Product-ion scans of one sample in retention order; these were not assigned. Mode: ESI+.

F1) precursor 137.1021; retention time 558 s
strong (>30%): 115.9669 95.0571 121.0392

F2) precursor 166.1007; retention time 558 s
strong (>30%): 166.0972 124.0862
medium (5-30%): 125.0699 125.0872
weak (<5%): 107.0646 148.0861

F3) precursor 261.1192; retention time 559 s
strong (>30%): 90.9746 126.0242 191.0964
medium (5-30%): 163.0829 109.8814 158.9636 120.0459

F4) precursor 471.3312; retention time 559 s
strong (>30%): 471.3315
medium (5-30%): 469.3545 226.9500 347.8828 265.1824 469.3076 107.9669 200.9529 295.8962 147.0113 234.0196 135.0836 233.0255 259.0026
weak (<5%): 276.0567 338.1049 201.1040 135.0034 426.0872 340.9898 227.7386 358.8341

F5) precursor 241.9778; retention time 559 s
strong (>30%): 90.9795 201.1223 210.8221 195.9718 196.9711 185.1018 203.0777 223.2018 83.0488 172.9783 82.9431 184.8908 107.9623

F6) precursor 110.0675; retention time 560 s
strong (>30%): 110.0706
medium (5-30%): 108.5180 99.0147

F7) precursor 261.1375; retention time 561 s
strong (>30%): 126.0257 90.9768 220.1745
medium (5-30%): 149.0441 158.9547 138.1079 201.0718 113.0933 192.0126 147.0626 164.1047 193.0078 203.0631 91.9800

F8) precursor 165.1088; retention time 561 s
strong (>30%): 124.0866
medium (5-30%): 148.0869 125.0704 125.0878
weak (<5%): 83.0500 107.0587 84.0583 123.0472

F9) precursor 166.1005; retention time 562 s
strong (>30%): 166.0973 124.0870
weak (<5%): 148.0854 123.0916 81.0419 125.0835 83.0608 151.0112 107.0589 84.0426

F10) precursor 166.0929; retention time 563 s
strong (>30%): 124.0857
medium (5-30%): 125.0790 148.0865 84.0425
weak (<5%): 123.0918 107.0617 139.0850 81.0413

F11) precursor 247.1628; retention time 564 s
strong (>30%): 124.0859
medium (5-30%): 125.0876 247.1622 148.0814 245.1085
weak (<5%): 164.0874 104.0428 190.0982 172.0787 165.1166 124.0255 104.0059

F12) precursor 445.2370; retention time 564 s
strong (>30%): 445.2387 443.3356
medium (5-30%): 399.2356 195.9677 90.9753 158.9616 331.9447 107.9661 105.0012 218.9204 443.2619 277.0889 179.0698 329.1309 442.3825 341.1934 123.1170 184.8942 402.9825
weak (<5%): 443.2272 213.9830 226.9476

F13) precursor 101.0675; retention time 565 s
strong (>30%): 101.0701
medium (5-30%): 83.0849

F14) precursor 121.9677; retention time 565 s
strong (>30%): 121.9659
medium (5-30%): 82.0618

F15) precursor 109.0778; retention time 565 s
strong (>30%): 109.0756
medium (5-30%): 108.0762 109.0532 108.9307

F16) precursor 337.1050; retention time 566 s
strong (>30%): 337.1046
weak (<5%): 335.1463 169.0298 335.1800 335.2098 249.1522 277.1425 335.2341 200.9503 132.9996 193.0701 103.0088 298.3111 107.9638 269.0390 214.1053 227.9350 256.2639 330.0204 298.1184

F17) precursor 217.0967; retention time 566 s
strong (>30%): 80.9469 90.9767
medium (5-30%): 82.9433 133.1076 82.9222 172.0829 87.9757 148.9396 176.1006 136.0596 137.0949 175.1147 148.0865

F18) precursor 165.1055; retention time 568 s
strong (>30%): 124.0866
medium (5-30%): 84.0434 148.0863 123.0929 83.0588 125.0692 125.0878 123.0761
weak (<5%): 101.9460 107.0599 137.1070 79.0091 149.0825

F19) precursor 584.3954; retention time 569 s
strong (>30%): 584.3987 582.3680 582.8683
medium (5-30%): 195.9642 263.9534 99.0787 467.9288 226.9597 581.2909 190.8993 517.2065 237.1163 368.9504 399.9387 507.9297 305.8710 531.3103 264.1760 582.2440 112.0108 162.9956 260.9638

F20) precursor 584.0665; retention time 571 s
strong (>30%): 582.3685 584.0607 195.9698 263.9581
medium (5-30%): 558.0160 317.8732 80.9502 235.9699 331.9427 158.9633 487.3095 353.2262 353.9519 494.9005 399.9249 244.1709 516.0187 540.9867 284.8157 582.2905 267.9373 504.9426

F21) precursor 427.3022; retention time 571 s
strong (>30%): 427.3027 90.9751
medium (5-30%): 226.9559 289.9073 233.0297 217.0983 222.9746 158.9651 232.0402 425.2160 380.8650 366.9467 425.1766 162.9937 425.7158 380.9069 355.0450 319.1452 152.0034 271.0370 425.3280 190.8976

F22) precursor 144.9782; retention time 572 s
strong (>30%): 121.9662
medium (5-30%): 144.9817 131.9607 85.0418

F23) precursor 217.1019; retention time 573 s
strong (>30%): 217.1037
medium (5-30%): 80.9472 90.9746
weak (<5%): 173.9927 162.1053 174.1022 176.1176 158.9644 129.0474 136.0893 148.0869 161.1067

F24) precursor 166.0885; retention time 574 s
strong (>30%): 124.0869
medium (5-30%): 148.0891 107.0592 125.0823
weak (<5%): 82.0280 83.0577

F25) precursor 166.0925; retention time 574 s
strong (>30%): 124.0866
medium (5-30%): 148.0858 125.0794
weak (<5%): 84.0444 81.0397 149.0893

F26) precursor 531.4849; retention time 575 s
strong (>30%): 531.4862 226.9518
medium (5-30%): 90.9764 191.0140 158.9672 87.9744 436.9330
weak (<5%): 529.2744 258.9944 332.0267 399.9267 295.9014 529.3738 347.6993 141.0530 235.9650 211.0512 215.1283 529.4276 151.0983 207.0699 296.7859

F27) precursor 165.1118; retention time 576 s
strong (>30%): 124.0868 165.1134
medium (5-30%): 125.0827 148.0890 107.0589 83.0596
weak (<5%): 102.0582 123.0954 150.0532 123.0802

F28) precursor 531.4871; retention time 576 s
strong (>30%): 531.4872
medium (5-30%): 226.9499 158.9610 90.9764
weak (<5%): 400.9424 436.9315 337.1080 423.8504 399.2296 376.8892 195.1010 368.9556 101.0671 263.9586 263.9158 101.0473 214.1389 365.1393 399.9283 132.9788 315.9763 316.9678

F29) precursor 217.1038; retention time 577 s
strong (>30%): 217.1033 80.9480
medium (5-30%): 90.9764 126.9800 175.0833
weak (<5%): 173.9909 80.9332 170.0004 134.0984 177.1130 158.0761 104.0074

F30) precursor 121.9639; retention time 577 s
strong (>30%): 121.9657
medium (5-30%): 107.0614

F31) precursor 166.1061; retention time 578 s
strong (>30%): 124.0867
medium (5-30%): 125.0823
weak (<5%): 84.0419 148.0899 107.0572

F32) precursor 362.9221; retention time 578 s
strong (>30%): 226.9510 90.9763 158.9650 361.1421
medium (5-30%): 227.0364 193.0758 217.0443 295.9546 160.9568 230.9491 135.0033 277.1746 333.2296 124.1116 317.1721 126.9842 80.9460 292.1681 109.0632 126.0267 197.1157 338.9810

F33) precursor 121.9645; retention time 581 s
strong (>30%): 121.9650
medium (5-30%): 83.0572 106.0582 95.0548 120.0824

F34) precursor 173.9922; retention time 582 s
strong (>30%): 173.9915 134.0924 135.0659 90.9740 131.0551

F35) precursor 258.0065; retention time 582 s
strong (>30%): 90.9752 190.0175
medium (5-30%): 87.9748 104.0067 147.0142 120.9863 216.1140 104.1251 88.9298 190.9874 231.1242 253.7626 135.0818 176.0910 192.0204 105.0020 191.0073
weak (<5%): 132.9881 198.0945 184.0559 133.0844 147.1149

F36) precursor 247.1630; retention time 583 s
strong (>30%): 124.0863
medium (5-30%): 247.1659 107.9688 189.0160 125.0888 113.1552 137.1079 165.1179 231.1147 189.1231 189.0809 107.0571 207.0885
weak (<5%): 151.0382 124.0346 148.0849 207.1445 80.9503 200.9901 181.9684

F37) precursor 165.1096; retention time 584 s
strong (>30%): 124.0869
medium (5-30%): 165.1110 84.0447 125.0888 107.0596 147.0941
weak (<5%): 83.0614 82.0637 133.0734

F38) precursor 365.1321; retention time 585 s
strong (>30%): 226.9528 90.9759
medium (5-30%): 363.1782 158.9628 295.8947 148.0062 229.0027 90.9542 152.9621 177.0927 163.0105 213.9098 317.8779 363.3710 184.8930 191.0406 227.9527 299.0018 198.0809 270.9341 295.2122 293.1342

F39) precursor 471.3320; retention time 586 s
strong (>30%): 471.3295
medium (5-30%): 337.1033 259.0024 373.1986 468.9841 469.3852 233.9856 247.1373 196.9814 325.1368
weak (<5%): 233.0256 226.9516 304.1389 304.9801 148.0045 173.9897 469.2352 216.9950 407.1192 87.9771 158.9639 268.8327

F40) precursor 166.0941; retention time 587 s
strong (>30%): 166.0978 124.0869
medium (5-30%): 125.0799
weak (<5%): 84.0454 148.0878 83.0591 150.0593

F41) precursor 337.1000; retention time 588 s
strong (>30%): 169.0353 267.1354 203.0632 184.9767 201.0455 157.1203 254.0463 335.2324 80.9432 134.9940 90.9748 187.8642 191.0248
medium (5-30%): 202.0153 215.1268 152.0109 277.0955 120.0575 168.0363 279.1166

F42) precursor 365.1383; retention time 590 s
strong (>30%): 365.1365 90.9762 226.9499 158.9631
medium (5-30%): 228.9669 230.9841 309.1522 233.0327 293.1669 277.1750 281.2459 87.9775 195.9725 160.9684 182.0863 306.1501 184.8808 253.9861 318.8695 82.9417 293.1341 231.0590

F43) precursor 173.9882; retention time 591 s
strong (>30%): 79.0349 159.1061 173.9914 142.0017 107.9654

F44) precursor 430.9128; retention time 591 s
strong (>30%): 226.9523 429.2836
medium (5-30%): 158.9645 90.9725 227.9510 170.0271 428.3050 108.9836 181.0876 220.9848 263.1536 268.1170 385.2486 125.1102 161.0200 259.0987 229.0329 205.0407 295.0931 365.1418 374.3272 429.2017

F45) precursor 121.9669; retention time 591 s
strong (>30%): 121.9660
medium (5-30%): 83.0634

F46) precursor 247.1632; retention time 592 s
strong (>30%): 124.0862
medium (5-30%): 148.0878 247.1653 189.1135 230.1398 80.9457 206.1414 106.8980 124.0361 166.0833 165.1209 163.1225 229.0473
weak (<5%): 205.1113 220.9838 104.0079 149.0917 125.0884 168.9801 189.0127

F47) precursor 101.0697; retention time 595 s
strong (>30%): 101.0699
weak (<5%): 83.0829

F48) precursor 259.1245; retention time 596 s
strong (>30%): 90.9763 104.0061
medium (5-30%): 147.0099 190.0178 105.0066 173.0643 87.9759 148.0126 122.0216 190.8978 147.0803 243.0431 135.0786 191.0134 257.2682 123.0956 173.0007 240.2704 87.9611 208.8749 160.0880 257.1137

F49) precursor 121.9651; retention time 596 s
strong (>30%): 121.9663
medium (5-30%): 83.0608 107.0623

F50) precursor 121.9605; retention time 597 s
strong (>30%): 83.0610

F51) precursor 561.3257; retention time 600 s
strong (>30%): 561.3226 559.3785 559.5151
medium (5-30%): 158.9656 559.3148 288.9433 282.2744 559.2139 226.9470 254.0122 326.9478 191.0099 329.0403 559.2737 309.0665 174.9645 559.4277 418.9957 90.9797 218.9247 255.0079 449.9500

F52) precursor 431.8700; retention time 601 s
strong (>30%): 226.9526 429.2791 90.9769
medium (5-30%): 158.9608 430.2872 87.9748 184.8879 124.0902 295.8686 228.9592 261.1192 154.0548 235.9577 167.0269 195.1002 261.0150
weak (<5%): 147.0154 365.1309 170.0043 287.1200 347.2549 170.0259

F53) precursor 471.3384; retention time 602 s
strong (>30%): 469.2421 233.0236 164.1121 306.6964 252.9623 336.9861 123.0784 197.0843 99.0406 173.9932 427.2090 259.0015
medium (5-30%): 223.1004 266.0745 270.0344 189.0045 260.0012 469.3991 168.9925 379.2948 147.0108 148.0061

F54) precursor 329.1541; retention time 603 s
strong (>30%): 329.1569 90.9766
medium (5-30%): 158.9656 148.0079 207.1125 283.1526 263.9547 203.1050 327.1761 191.0150 178.0959 190.9000 284.9489 232.1099 87.9705 126.0311 190.9685 272.1472 299.1403 327.3501 240.9806 197.0724

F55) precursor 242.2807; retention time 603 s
strong (>30%): 242.2846
medium (5-30%): 213.9793 175.9512 90.9771 225.1192 223.1721 87.9752 195.9517 215.1149 107.9641 203.1307 87.9578 224.0291

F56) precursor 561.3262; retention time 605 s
strong (>30%): 559.3837 561.3270 559.5106
medium (5-30%): 226.9532 158.9649 310.3118 515.3272 516.3234 559.3044 195.9716 197.9737 513.3460 191.0129 295.8918 457.2755 233.0262 354.8860 415.0468 185.0434
weak (<5%): 198.9890 170.0312 455.9670

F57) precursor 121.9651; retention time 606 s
strong (>30%): 121.9666 122.0966
medium (5-30%): 122.0644

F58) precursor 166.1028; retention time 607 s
strong (>30%): 124.0861
medium (5-30%): 125.0874 107.0590
weak (<5%): 83.0585

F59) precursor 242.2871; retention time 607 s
strong (>30%): 175.9550 90.9779 174.1090 99.1108 152.9647 162.1020 187.1238 126.0216 87.9774 136.0866 184.1095 225.0975 89.0366 158.9914 187.9791

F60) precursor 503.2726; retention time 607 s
strong (>30%): 503.2780
medium (5-30%): 501.3323 501.2496 90.9815 501.3848 415.2289 226.9486 233.0252 337.1071 137.0560 381.1389 500.3031 276.1193 501.4555 445.2400 484.3092 83.0550 296.9834 335.2299 268.1132 457.2726 375.9048

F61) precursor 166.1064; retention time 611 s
strong (>30%): 124.0866
medium (5-30%): 125.0804 84.0446 148.0844
weak (<5%): 123.0915

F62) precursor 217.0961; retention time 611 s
strong (>30%): 80.9475 90.9758 82.9406
medium (5-30%): 145.9510 201.1232 173.9820 175.1254

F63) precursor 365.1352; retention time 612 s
strong (>30%): 365.1354 90.9755 158.9632 226.9516
medium (5-30%): 87.9747 323.2501 80.9482 168.0366 125.0598 205.1290 296.9723 363.1920 349.1584 191.0649 226.9944 233.9368 295.0907 306.1680 152.0034 162.9926 177.9686 227.9612

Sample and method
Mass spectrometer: impact
Study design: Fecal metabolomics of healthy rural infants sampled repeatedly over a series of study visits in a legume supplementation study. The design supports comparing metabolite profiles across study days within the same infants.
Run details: method: C18 reverse phase, ESI positive, Maxis Impact HD; run type: standard
Data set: Malawi Legume Study
